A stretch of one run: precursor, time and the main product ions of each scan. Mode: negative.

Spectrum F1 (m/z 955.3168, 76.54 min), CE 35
271.2125 Th, 5; 463.0522 Th, 32
464.3158 Th, 21; 491.2033 Th, 28
492.2123 Th, 25; 679.4210 Th, 6
683.2188 Th, 14; 684.3401 Th, 25
773.3036 Th, 19; 774.2972 Th, 21
792.2039 Th, 5; 803.2793 Th, 90
804.3223 Th, 100; 817.3873 Th, 5
818.3628 Th, 8; 835.2582 Th, 45
836.2969 Th, 52; 937.6785 Th, 7

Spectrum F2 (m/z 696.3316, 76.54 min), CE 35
254.1205 Th, 100; 272.0758 Th, 36
306.1702 Th, 81; 311.6661 Th, 11
434.4230 Th, 11; 464.3727 Th, 7
509.8876 Th, 12; 548.2088 Th, 8
549.0989 Th, 7; 567.2857 Th, 60
576.2499 Th, 21; 608.3182 Th, 8
617.2023 Th, 6; 633.2597 Th, 6
652.6533 Th, 11; 677.8071 Th, 74
678.6671 Th, 44; 682.3561 Th, 14

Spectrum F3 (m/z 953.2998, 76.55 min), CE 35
337.2948 Th, 2; 461.1454 Th, 3
485.2222 Th, 4; 564.2290 Th, 3
605.1301 Th, 3; 607.4030 Th, 2
640.5140 Th, 2; 641.3681 Th, 2
646.0255 Th, 4; 677.2184 Th, 16
679.5317 Th, 2; 694.9716 Th, 5
801.1525 Th, 5; 815.2994 Th, 100
817.4504 Th, 4; 832.5042 Th, 3
883.8392 Th, 2; 924.0600 Th, 2

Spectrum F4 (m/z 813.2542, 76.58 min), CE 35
675.2674 Th, 100; 767.2198 Th, 5
769.3186 Th, 7

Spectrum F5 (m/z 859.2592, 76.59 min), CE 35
364.2513 Th, 74; 372.4434 Th, 54
505.3773 Th, 50; 515.4351 Th, 41
528.1395 Th, 30; 567.5153 Th, 64
617.2747 Th, 37; 720.9617 Th, 33
730.4328 Th, 60; 769.6207 Th, 47
771.0936 Th, 71; 790.1496 Th, 68
794.7711 Th, 66; 812.1485 Th, 93
812.9705 Th, 100; 814.4117 Th, 85
823.4510 Th, 61; 841.6141 Th, 90

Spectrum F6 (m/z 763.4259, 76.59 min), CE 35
454.7285 Th, 8; 456.5251 Th, 42
483.4490 Th, 77; 484.5760 Th, 100
538.5434 Th, 8; 549.4893 Th, 15
550.5831 Th, 17; 551.7366 Th, 24
552.6546 Th, 29; 569.5391 Th, 10
570.5614 Th, 17; 572.4953 Th, 9
595.4999 Th, 14; 596.4877 Th, 17
613.6240 Th, 20; 614.5776 Th, 18
702.6542 Th, 24; 718.6909 Th, 14

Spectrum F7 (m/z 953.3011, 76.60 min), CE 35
485.0727 Th, 5; 503.1199 Th, 4
505.3090 Th, 2; 605.4222 Th, 4
607.1516 Th, 2; 623.4250 Th, 3
639.3370 Th, 2; 677.2513 Th, 10
815.3036 Th, 100; 817.2343 Th, 4
833.2744 Th, 3; 867.5266 Th, 4
925.2813 Th, 3; 935.1089 Th, 3

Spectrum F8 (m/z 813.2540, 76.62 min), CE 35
675.2225 Th, 100; 767.3391 Th, 2
769.3945 Th, 3

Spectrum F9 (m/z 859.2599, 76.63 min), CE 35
304.0144 Th, 9; 457.4894 Th, 13
527.3820 Th, 21; 529.4361 Th, 8
660.2945 Th, 8; 669.7941 Th, 10
677.4306 Th, 14; 716.2267 Th, 16
721.1512 Th, 25; 730.0309 Th, 21
763.7982 Th, 17; 776.4775 Th, 12
814.8165 Th, 20; 815.6180 Th, 19
826.4733 Th, 14; 830.4221 Th, 9
833.5883 Th, 100; 841.2739 Th, 45

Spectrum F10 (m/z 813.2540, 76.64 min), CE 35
675.2646 Th, 37; 676.3035 Th, 100
770.1475 Th, 3

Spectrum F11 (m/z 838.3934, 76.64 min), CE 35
254.2649 Th, 9; 272.1581 Th, 100
306.1860 Th, 16; 521.3759 Th, 7
538.2242 Th, 8; 565.3117 Th, 72
649.5148 Th, 7; 701.4006 Th, 5
709.0802 Th, 6; 734.5629 Th, 5
790.7512 Th, 10; 791.6092 Th, 7
792.2622 Th, 9; 793.9504 Th, 13
801.7927 Th, 7; 803.4439 Th, 5
820.1016 Th, 13; 834.0726 Th, 5

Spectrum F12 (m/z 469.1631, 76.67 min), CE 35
175.0012 Th, 100; 289.3058 Th, 3
337.3156 Th, 5; 341.2461 Th, 5
381.2934 Th, 3; 425.2401 Th, 6
433.2852 Th, 4; 450.1999 Th, 6
451.4087 Th, 5; 452.3366 Th, 2

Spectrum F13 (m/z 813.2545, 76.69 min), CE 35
456.3035 Th, 2; 483.2139 Th, 2
555.2261 Th, 2; 675.3228 Th, 86
676.3194 Th, 100; 768.0001 Th, 3
777.4621 Th, 3

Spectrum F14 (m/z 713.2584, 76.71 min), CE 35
297.2966 Th, 5; 311.3092 Th, 4
367.1562 Th, 3; 369.2209 Th, 26
383.3185 Th, 5; 505.2629 Th, 88
506.1045 Th, 2; 519.3919 Th, 30
523.2418 Th, 7; 537.4158 Th, 100
538.4954 Th, 5; 547.1396 Th, 4
652.9874 Th, 3; 698.3412 Th, 5

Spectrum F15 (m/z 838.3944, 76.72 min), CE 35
254.0018 Th, 9; 272.1619 Th, 100
306.1306 Th, 2; 508.0206 Th, 5
514.2133 Th, 3; 565.4443 Th, 72
566.0974 Th, 2; 677.6979 Th, 2
688.6287 Th, 5; 691.8997 Th, 10
752.2824 Th, 3; 755.5746 Th, 5
763.6839 Th, 7; 775.4426 Th, 3
791.3574 Th, 2; 800.4230 Th, 5
802.2925 Th, 5; 820.3140 Th, 4

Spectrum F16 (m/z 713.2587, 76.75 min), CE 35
282.1960 Th, 4; 311.3014 Th, 6
343.3467 Th, 5; 369.3137 Th, 21
383.2422 Th, 7; 492.6549 Th, 4
505.3932 Th, 97; 506.3858 Th, 4
519.3275 Th, 30; 523.3751 Th, 4
537.2922 Th, 100; 538.2300 Th, 3
551.4420 Th, 7; 575.3216 Th, 4
588.6412 Th, 3; 681.6068 Th, 4
695.0967 Th, 4; 698.3547 Th, 10

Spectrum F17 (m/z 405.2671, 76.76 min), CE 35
312.2628 Th, 12; 328.3022 Th, 5
329.3687 Th, 2; 341.4016 Th, 3
345.3559 Th, 3; 355.2598 Th, 33
359.2810 Th, 9; 360.2786 Th, 3
373.2766 Th, 7; 387.2690 Th, 100

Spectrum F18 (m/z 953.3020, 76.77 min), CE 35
503.2003 Th, 3; 640.5139 Th, 3
648.8138 Th, 3; 680.4135 Th, 2
695.2883 Th, 3; 696.2510 Th, 3
754.3831 Th, 2; 772.2809 Th, 5
788.4203 Th, 2; 799.6606 Th, 7
812.6645 Th, 3; 815.3279 Th, 37
816.2853 Th, 100; 818.3248 Th, 2
876.8278 Th, 3; 884.9091 Th, 6
894.5389 Th, 2; 909.0657 Th, 5

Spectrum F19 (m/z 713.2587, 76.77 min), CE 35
207.1360 Th, 4; 368.8365 Th, 13
441.3677 Th, 5; 505.3384 Th, 97
506.2390 Th, 33; 519.3444 Th, 11
520.1462 Th, 7; 523.3989 Th, 15
524.3506 Th, 5; 537.2912 Th, 100
538.4640 Th, 44; 551.3768 Th, 4
552.2398 Th, 5; 561.8947 Th, 5
626.7042 Th, 6; 668.2310 Th, 13
669.0214 Th, 4; 698.4177 Th, 15

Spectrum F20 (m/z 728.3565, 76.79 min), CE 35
254.1158 Th, 4; 272.2544 Th, 8
288.1148 Th, 2; 294.0589 Th, 3
306.0805 Th, 100; 397.2886 Th, 5
501.2238 Th, 11; 502.2653 Th, 16
520.3254 Th, 4; 533.5447 Th, 3
534.1716 Th, 6; 551.3837 Th, 4
552.3615 Th, 3; 599.3031 Th, 3
681.8635 Th, 6; 683.3354 Th, 3
709.6048 Th, 4

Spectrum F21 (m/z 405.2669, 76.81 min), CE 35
312.2064 Th, 10; 328.3399 Th, 3
330.2494 Th, 2; 345.3662 Th, 3
355.3494 Th, 33; 359.3410 Th, 8
360.3939 Th, 3; 373.3792 Th, 9
387.2509 Th, 100

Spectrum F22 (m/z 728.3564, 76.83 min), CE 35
254.1927 Th, 6; 272.1594 Th, 6
288.1612 Th, 4; 306.0363 Th, 100
354.2236 Th, 3; 502.2332 Th, 3
534.3812 Th, 2; 551.1723 Th, 2
682.0767 Th, 3; 695.8608 Th, 2

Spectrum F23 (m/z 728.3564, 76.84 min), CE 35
254.1200 Th, 7; 272.1793 Th, 3
289.3189 Th, 3; 306.1427 Th, 100
307.2505 Th, 14; 432.8243 Th, 2
534.4521 Th, 4; 535.4149 Th, 2
684.8593 Th, 3; 688.6624 Th, 2
693.6157 Th, 4; 709.2010 Th, 2
711.1257 Th, 4

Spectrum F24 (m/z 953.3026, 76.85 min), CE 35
503.2016 Th, 7; 565.2194 Th, 4
574.1932 Th, 3; 642.1701 Th, 2
680.3711 Th, 2; 800.5264 Th, 3
812.9046 Th, 2; 815.2632 Th, 14
816.3522 Th, 100; 818.3358 Th, 4
832.4376 Th, 2; 834.3416 Th, 3
933.8011 Th, 3; 936.0298 Th, 7

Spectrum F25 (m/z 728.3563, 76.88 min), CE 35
254.0628 Th, 7; 288.1713 Th, 2
306.1788 Th, 100; 307.2406 Th, 35
315.0650 Th, 3; 503.3467 Th, 4
535.3240 Th, 8; 542.9691 Th, 3
553.0724 Th, 7; 683.4440 Th, 4
685.4175 Th, 4; 696.4434 Th, 3
710.7336 Th, 5; 711.5790 Th, 3

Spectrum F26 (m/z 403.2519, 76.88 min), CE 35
272.2545 Th, 4; 272.9941 Th, 4
274.2426 Th, 2; 315.3170 Th, 6
339.2977 Th, 41; 357.2726 Th, 100
358.7409 Th, 6; 367.1182 Th, 3
375.3965 Th, 3; 385.2821 Th, 19

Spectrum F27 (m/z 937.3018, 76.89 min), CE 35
461.2904 Th, 21; 581.4633 Th, 5
611.5485 Th, 4; 625.3041 Th, 100
635.3737 Th, 4; 639.1878 Th, 17
653.4644 Th, 6; 663.4096 Th, 5
679.3524 Th, 28; 681.1105 Th, 6
745.2662 Th, 15; 771.5006 Th, 6
773.3477 Th, 48; 798.3954 Th, 9
799.3516 Th, 28; 817.1982 Th, 37
851.6221 Th, 5; 892.8631 Th, 5

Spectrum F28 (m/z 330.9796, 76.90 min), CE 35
234.9356 Th, 6; 269.0935 Th, 3
285.0712 Th, 18; 290.9932 Th, 3
303.1714 Th, 4; 311.0887 Th, 4
312.2138 Th, 6; 313.2618 Th, 100
315.3444 Th, 4

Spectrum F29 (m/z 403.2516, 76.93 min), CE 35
195.0779 Th, 4; 200.2476 Th, 2
230.2790 Th, 3; 266.9914 Th, 3
273.3048 Th, 14; 274.2025 Th, 3
297.3505 Th, 3; 315.0795 Th, 3
319.0785 Th, 3; 339.3425 Th, 56
341.0393 Th, 4; 357.1823 Th, 100
357.8581 Th, 2; 359.2738 Th, 29
360.2777 Th, 5; 367.1963 Th, 7
371.2759 Th, 4; 385.2132 Th, 29

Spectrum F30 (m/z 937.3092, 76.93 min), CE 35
461.2025 Th, 11; 581.4403 Th, 7
609.3907 Th, 9; 623.4651 Th, 10
625.2541 Th, 100; 635.4414 Th, 7
639.3019 Th, 7; 653.2943 Th, 12
679.3342 Th, 11; 735.1887 Th, 4
745.4506 Th, 15; 771.3181 Th, 5
773.3301 Th, 43; 797.2867 Th, 7
798.7097 Th, 14; 799.5182 Th, 24
817.2413 Th, 50; 919.1232 Th, 6

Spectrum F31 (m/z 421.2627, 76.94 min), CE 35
265.2379 Th, 12; 269.1906 Th, 9
325.4035 Th, 59; 329.3912 Th, 20
339.4070 Th, 37; 343.3414 Th, 13
355.4151 Th, 11; 357.2711 Th, 100
360.8162 Th, 13; 375.0923 Th, 41
376.1520 Th, 8; 377.3379 Th, 51
384.9009 Th, 8; 388.9837 Th, 8
390.0606 Th, 24; 403.2910 Th, 29
404.4538 Th, 6; 406.4800 Th, 21

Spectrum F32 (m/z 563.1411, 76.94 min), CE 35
269.0738 Th, 96; 305.9967 Th, 2
311.0652 Th, 3; 409.3663 Th, 3
431.2611 Th, 21; 443.1296 Th, 5
502.3118 Th, 100; 503.4601 Th, 22
519.3183 Th, 2; 544.7593 Th, 3

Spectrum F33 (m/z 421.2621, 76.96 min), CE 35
189.0776 Th, 6; 263.0934 Th, 9
264.8990 Th, 4; 325.3677 Th, 29
339.2608 Th, 43; 341.2898 Th, 12
343.2495 Th, 16; 347.3890 Th, 5
351.3117 Th, 5; 353.0203 Th, 15
357.3442 Th, 100; 359.2818 Th, 10
374.3771 Th, 5; 375.3191 Th, 26
385.2910 Th, 9; 389.2228 Th, 11
394.2618 Th, 5; 403.3030 Th, 29

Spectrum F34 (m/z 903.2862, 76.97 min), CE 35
335.1885 Th, 8; 336.4182 Th, 7
351.2142 Th, 100; 509.1993 Th, 5
619.2150 Th, 5; 743.7655 Th, 4
746.9501 Th, 6; 751.2051 Th, 5
755.9771 Th, 5; 783.2066 Th, 6
842.7183 Th, 6; 850.7249 Th, 12
858.7194 Th, 6; 859.4530 Th, 7
867.9212 Th, 5; 881.0387 Th, 6
884.7352 Th, 8; 894.9842 Th, 5

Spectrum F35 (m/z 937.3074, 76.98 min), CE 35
461.2160 Th, 11; 462.2534 Th, 14
610.4437 Th, 15; 625.3774 Th, 90
626.3286 Th, 61; 640.4309 Th, 9
654.1177 Th, 27; 680.1495 Th, 13
761.3442 Th, 14; 772.3680 Th, 12
774.1378 Th, 69; 799.4555 Th, 30
800.4257 Th, 74; 817.1428 Th, 35
818.1303 Th, 100; 866.8365 Th, 9
894.6389 Th, 10; 920.4908 Th, 19

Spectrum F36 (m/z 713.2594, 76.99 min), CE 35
297.1784 Th, 5; 306.2578 Th, 4
369.1828 Th, 17; 383.2836 Th, 4
505.3489 Th, 100; 506.3230 Th, 25
519.3633 Th, 23; 520.2901 Th, 5
523.1990 Th, 9; 537.3753 Th, 94
538.4007 Th, 34; 551.3903 Th, 5
552.2116 Th, 5; 668.5504 Th, 5
669.6023 Th, 6; 695.1480 Th, 6
696.1696 Th, 4; 698.5170 Th, 7

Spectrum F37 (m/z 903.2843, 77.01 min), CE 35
304.2430 Th, 6; 319.8874 Th, 6
336.2645 Th, 21; 338.3817 Th, 9
351.2903 Th, 100; 480.4495 Th, 7
498.5024 Th, 8; 615.9622 Th, 8
649.1882 Th, 9; 672.2128 Th, 6
714.9706 Th, 7; 719.4135 Th, 10
741.0981 Th, 11; 746.1496 Th, 12
772.6568 Th, 16; 813.1431 Th, 18
858.3657 Th, 7; 866.8408 Th, 13

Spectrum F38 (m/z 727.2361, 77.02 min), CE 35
371.1148 Th, 12; 395.2751 Th, 7
397.4218 Th, 16; 409.0838 Th, 7
438.3498 Th, 7; 473.6813 Th, 11
501.2347 Th, 51; 503.3813 Th, 10
515.4338 Th, 7; 533.3226 Th, 18
551.2336 Th, 100; 680.4651 Th, 8
681.1299 Th, 10; 682.2602 Th, 12
683.3449 Th, 15; 695.3137 Th, 14
709.3272 Th, 7; 710.9593 Th, 9

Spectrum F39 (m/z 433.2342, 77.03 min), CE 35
152.9974 Th, 3; 274.2601 Th, 3
306.1848 Th, 11; 346.2810 Th, 2
357.3006 Th, 96; 387.3279 Th, 5
389.3397 Th, 100; 401.3402 Th, 4
415.2857 Th, 2

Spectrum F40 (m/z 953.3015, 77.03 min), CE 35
463.3421 Th, 12; 569.2723 Th, 15
625.2069 Th, 12; 653.2220 Th, 8
679.4005 Th, 11; 683.2596 Th, 24
696.5568 Th, 4; 697.4321 Th, 6
731.6313 Th, 5; 773.1644 Th, 18
803.2934 Th, 91; 816.7958 Th, 36
817.4835 Th, 53; 826.5167 Th, 5
835.2508 Th, 100; 911.6688 Th, 5
933.0806 Th, 8; 937.2319 Th, 29

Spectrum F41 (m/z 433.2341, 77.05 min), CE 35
152.9043 Th, 4; 274.3206 Th, 4
306.2091 Th, 8; 318.7522 Th, 2
357.3224 Th, 100; 389.2901 Th, 85
401.2885 Th, 2

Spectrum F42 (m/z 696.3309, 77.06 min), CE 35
253.9751 Th, 10; 272.2335 Th, 7
306.1817 Th, 100; 422.2355 Th, 3
469.4316 Th, 2; 470.4583 Th, 4
522.3860 Th, 2; 523.7086 Th, 3
608.4238 Th, 3; 628.5189 Th, 2
632.4404 Th, 2; 633.3445 Th, 3
635.5909 Th, 2; 650.2550 Th, 13
652.2980 Th, 4; 659.3619 Th, 4

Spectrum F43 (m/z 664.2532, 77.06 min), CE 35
254.2617 Th, 5; 272.2555 Th, 5
285.0990 Th, 5; 287.9876 Th, 24
334.2113 Th, 10; 352.3005 Th, 6
368.2341 Th, 18; 370.2366 Th, 6
372.2313 Th, 3; 386.1890 Th, 65
404.2361 Th, 100; 422.2352 Th, 56
438.3699 Th, 4; 569.1992 Th, 3
617.6561 Th, 4; 628.3312 Th, 14
645.6386 Th, 12; 646.4421 Th, 67

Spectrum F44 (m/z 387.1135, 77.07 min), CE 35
312.3228 Th, 3; 316.1294 Th, 4
341.2473 Th, 100; 343.2554 Th, 3
344.2393 Th, 9; 351.1933 Th, 2
355.2575 Th, 37; 369.3565 Th, 7
371.3937 Th, 11

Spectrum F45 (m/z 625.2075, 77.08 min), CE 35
305.9567 Th, 8; 326.7820 Th, 7
341.2420 Th, 9; 367.2242 Th, 21
446.2319 Th, 15; 447.2798 Th, 15
460.1771 Th, 29; 461.3481 Th, 100
462.4039 Th, 10; 472.1323 Th, 7
487.2570 Th, 58; 491.2648 Th, 50
492.2562 Th, 8; 505.3004 Th, 25
506.2779 Th, 7; 565.9084 Th, 7
607.2343 Th, 7; 610.2368 Th, 30

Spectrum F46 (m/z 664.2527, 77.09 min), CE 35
220.2655 Th, 4; 254.2269 Th, 7
285.2531 Th, 4; 288.1619 Th, 10
306.1581 Th, 8; 334.0881 Th, 9
352.1419 Th, 8; 362.1276 Th, 6
368.1439 Th, 9; 386.2630 Th, 80
404.0777 Th, 100; 422.1984 Th, 72
475.4780 Th, 4; 533.9112 Th, 3
620.3855 Th, 4; 628.1035 Th, 13
645.3801 Th, 3; 646.3179 Th, 53

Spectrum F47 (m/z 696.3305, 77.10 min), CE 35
210.1801 Th, 2; 254.3117 Th, 7
272.1909 Th, 5; 288.1063 Th, 2
306.1675 Th, 100; 367.1592 Th, 3
514.7851 Th, 5; 534.5342 Th, 3
548.2803 Th, 3; 567.3287 Th, 7
574.8290 Th, 4; 594.2122 Th, 4
607.7725 Th, 3; 633.2464 Th, 4
652.3840 Th, 7; 653.8722 Th, 2
677.7007 Th, 3; 681.0219 Th, 5

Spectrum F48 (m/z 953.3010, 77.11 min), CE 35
677.2992 Th, 2; 698.8415 Th, 3
789.3147 Th, 19; 799.3641 Th, 5
815.3394 Th, 100; 833.0540 Th, 26
883.9675 Th, 3; 934.4011 Th, 3

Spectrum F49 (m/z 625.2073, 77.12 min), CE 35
293.0667 Th, 9; 327.1924 Th, 19
341.1498 Th, 9; 367.1690 Th, 18
446.2878 Th, 26; 447.2248 Th, 32
460.3351 Th, 43; 461.2372 Th, 100
462.3567 Th, 17; 472.2659 Th, 17
473.2752 Th, 11; 487.3547 Th, 78
491.2295 Th, 53; 492.3478 Th, 12
505.2914 Th, 33; 566.3247 Th, 7
581.3307 Th, 8; 610.3515 Th, 61

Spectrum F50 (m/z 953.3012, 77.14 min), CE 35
695.2668 Th, 2; 771.1534 Th, 3
789.4640 Th, 23; 803.3204 Th, 5
815.3248 Th, 100; 817.5630 Th, 4
833.2350 Th, 22; 909.3065 Th, 3
921.0515 Th, 2

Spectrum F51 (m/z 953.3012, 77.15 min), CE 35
313.0497 Th, 6; 569.4417 Th, 10
625.2682 Th, 21; 683.1144 Th, 45
697.3507 Th, 7; 749.1470 Th, 5
775.5410 Th, 7; 791.6242 Th, 7
801.4293 Th, 6; 803.2146 Th, 100
816.1842 Th, 19; 817.3298 Th, 58
835.1323 Th, 96; 835.8322 Th, 10
849.6397 Th, 6; 876.8486 Th, 5
936.7296 Th, 17; 937.4172 Th, 16

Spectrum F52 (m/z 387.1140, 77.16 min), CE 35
312.2520 Th, 4; 316.3600 Th, 4
324.7227 Th, 2; 327.0767 Th, 3
341.2305 Th, 100; 342.1853 Th, 3
343.3394 Th, 6; 355.2705 Th, 18
369.2705 Th, 10; 371.3564 Th, 10

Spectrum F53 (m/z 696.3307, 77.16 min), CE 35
272.1618 Th, 27; 306.0245 Th, 100
307.1665 Th, 90; 439.2986 Th, 14
505.3454 Th, 17; 569.2175 Th, 9
601.5211 Th, 11; 615.1497 Th, 8
618.4503 Th, 8; 629.1750 Th, 9
637.4717 Th, 12; 651.0986 Th, 19
652.5464 Th, 16; 653.6780 Th, 52
656.0274 Th, 11; 665.6115 Th, 12
669.2846 Th, 8; 679.2202 Th, 22

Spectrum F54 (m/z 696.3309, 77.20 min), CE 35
253.9860 Th, 6; 255.1828 Th, 8
263.0123 Th, 6; 272.2240 Th, 6
288.1117 Th, 12; 306.0851 Th, 100
307.2070 Th, 29; 487.2324 Th, 58
489.4620 Th, 8; 503.0643 Th, 9
514.9006 Th, 13; 557.2925 Th, 5
559.1322 Th, 7; 569.4359 Th, 6
651.0493 Th, 10; 653.4479 Th, 74
667.5414 Th, 21; 679.5540 Th, 56

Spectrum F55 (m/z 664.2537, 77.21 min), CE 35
306.1287 Th, 14; 307.1331 Th, 10
368.1280 Th, 7; 370.1532 Th, 15
371.1419 Th, 8; 386.1861 Th, 57
387.2548 Th, 65; 404.2476 Th, 45
405.2370 Th, 59; 422.1616 Th, 91
423.1346 Th, 58; 606.0480 Th, 10
618.8529 Th, 9; 621.3416 Th, 9
629.1811 Th, 12; 635.2849 Th, 7
646.5438 Th, 27; 647.3133 Th, 100

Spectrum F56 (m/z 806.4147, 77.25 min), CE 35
397.2563 Th, 44; 435.4296 Th, 12
474.2711 Th, 16; 493.4213 Th, 18
501.5344 Th, 22; 668.4944 Th, 96
677.5762 Th, 50; 730.5310 Th, 18
734.5450 Th, 13; 746.7869 Th, 18
759.4731 Th, 93; 760.3109 Th, 100
762.1050 Th, 17; 768.7190 Th, 34
770.0742 Th, 16; 777.3530 Th, 13
787.9766 Th, 71; 788.5888 Th, 28

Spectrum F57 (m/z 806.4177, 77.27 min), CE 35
397.4160 Th, 36; 415.3274 Th, 11
448.3369 Th, 16; 463.3479 Th, 11
492.2271 Th, 26; 497.3517 Th, 11
516.6041 Th, 9; 639.2975 Th, 10
640.6381 Th, 40; 641.3422 Th, 9
677.2925 Th, 56; 733.6805 Th, 11
734.7581 Th, 17; 746.7914 Th, 10
759.4372 Th, 100; 760.2551 Th, 16
763.4241 Th, 21; 770.6221 Th, 10

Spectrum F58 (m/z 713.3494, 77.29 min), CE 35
287.2096 Th, 17; 311.1979 Th, 22
369.2841 Th, 19; 397.2413 Th, 78
415.1011 Th, 26; 505.1383 Th, 68
506.1782 Th, 7; 519.2888 Th, 20
520.5812 Th, 13; 523.3610 Th, 14
537.2400 Th, 100; 538.1107 Th, 23
538.7180 Th, 7; 549.2418 Th, 7
677.3142 Th, 46; 694.5997 Th, 15
695.8950 Th, 7; 703.5887 Th, 18

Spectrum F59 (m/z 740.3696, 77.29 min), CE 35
277.0765 Th, 79; 306.0437 Th, 65
359.1305 Th, 76; 382.9856 Th, 61
430.9897 Th, 100; 475.5276 Th, 83
489.9604 Th, 55; 528.4754 Th, 69
545.4095 Th, 59; 546.2620 Th, 64
587.5380 Th, 65; 656.2913 Th, 85
673.0070 Th, 46; 694.7020 Th, 62
707.6708 Th, 75; 712.9297 Th, 92
715.1369 Th, 54; 718.4503 Th, 93

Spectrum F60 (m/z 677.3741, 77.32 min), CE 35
201.2124 Th, 3; 221.0793 Th, 3
271.2883 Th, 3; 287.0381 Th, 3
305.1760 Th, 5; 380.1978 Th, 6
397.2290 Th, 100; 398.1477 Th, 59
415.2452 Th, 30; 416.3171 Th, 22
581.9568 Th, 3; 612.8502 Th, 5
633.4478 Th, 2; 640.9270 Th, 2
647.6669 Th, 3; 656.4940 Th, 7
660.5515 Th, 4; 664.1364 Th, 2

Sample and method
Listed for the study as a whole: Petroselinum crispum, blank sample
Instrument: LTQ-FT (Thermo Fisher Scientific)
Sample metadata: organism: Petroselinum crispum; cultivar: Paramount; treatment: cultivation shelf grown
Data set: LC-MS analysis of parsley
